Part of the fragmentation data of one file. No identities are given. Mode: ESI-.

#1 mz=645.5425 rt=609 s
         m/z       height
    645.5455          100

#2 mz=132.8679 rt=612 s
         m/z       height
    132.8680          100
    115.9208           58
    100.9337            4

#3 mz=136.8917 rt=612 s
         m/z       height
    136.8918           89
    136.8632          100

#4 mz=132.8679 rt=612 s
         m/z       height
    132.8680          100
    115.9208           36

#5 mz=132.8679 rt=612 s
         m/z       height
    132.8680          100
    115.9207           12

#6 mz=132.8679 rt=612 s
         m/z       height
    132.8681          100
    115.9209           24

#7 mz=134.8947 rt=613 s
         m/z       height
    134.8949          100
    134.8659           41

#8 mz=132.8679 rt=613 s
         m/z       height
    132.8680          100
    115.9208           33

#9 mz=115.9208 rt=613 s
         m/z       height
    115.9209          100
     99.9258            3

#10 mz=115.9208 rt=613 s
         m/z       height
    115.9208          100

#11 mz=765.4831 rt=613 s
         m/z       height
    765.4824          100
    225.0073            7

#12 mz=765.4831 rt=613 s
         m/z       height
    765.4820          100

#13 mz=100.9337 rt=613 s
         m/z       height
    100.9337          100
     98.9392            4

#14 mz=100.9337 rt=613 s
         m/z       height
    100.9336          100
     73.0295           49
     71.0138           21
     59.0139           18

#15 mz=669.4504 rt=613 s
         m/z       height
    669.4504          100

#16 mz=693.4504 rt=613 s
         m/z       height
    693.4504          100

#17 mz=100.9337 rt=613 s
         m/z       height
    101.0245           10
    100.9338           23
    100.9259           16
     99.9259          100

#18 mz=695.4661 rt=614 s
         m/z       height
    695.4661          100

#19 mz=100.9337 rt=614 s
         m/z       height
    100.9337          100
     98.9391            5
     96.9601            3
     93.0207            4
     89.0244            9
     80.9169            3
     80.0016           11

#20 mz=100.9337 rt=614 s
         m/z       height
    100.9335          100
     73.0295           92
     71.0138           47
     59.0139           40
     55.0190           17

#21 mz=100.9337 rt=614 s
         m/z       height
    100.9337          100
     73.0295           15
     59.0139            4

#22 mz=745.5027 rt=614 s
         m/z       height
    745.5027          100

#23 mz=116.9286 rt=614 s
         m/z       height
    116.9292          100
     89.0245            5
     73.0296           11

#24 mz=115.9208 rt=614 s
         m/z       height
    115.9208          100
    113.9263            5

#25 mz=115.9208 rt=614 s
         m/z       height
    115.9207          100
     99.9258            3

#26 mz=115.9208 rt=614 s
         m/z       height
    115.9209          100
     99.9258            3

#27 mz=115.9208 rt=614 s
         m/z       height
    115.9208          100
     99.9258            3

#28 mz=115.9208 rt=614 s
         m/z       height
    115.9207          100
     99.9256            4

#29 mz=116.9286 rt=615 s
         m/z       height
    116.9288          100
     99.9259           20
     73.0295           15

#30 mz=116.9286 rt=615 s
         m/z       height
    116.9286          100
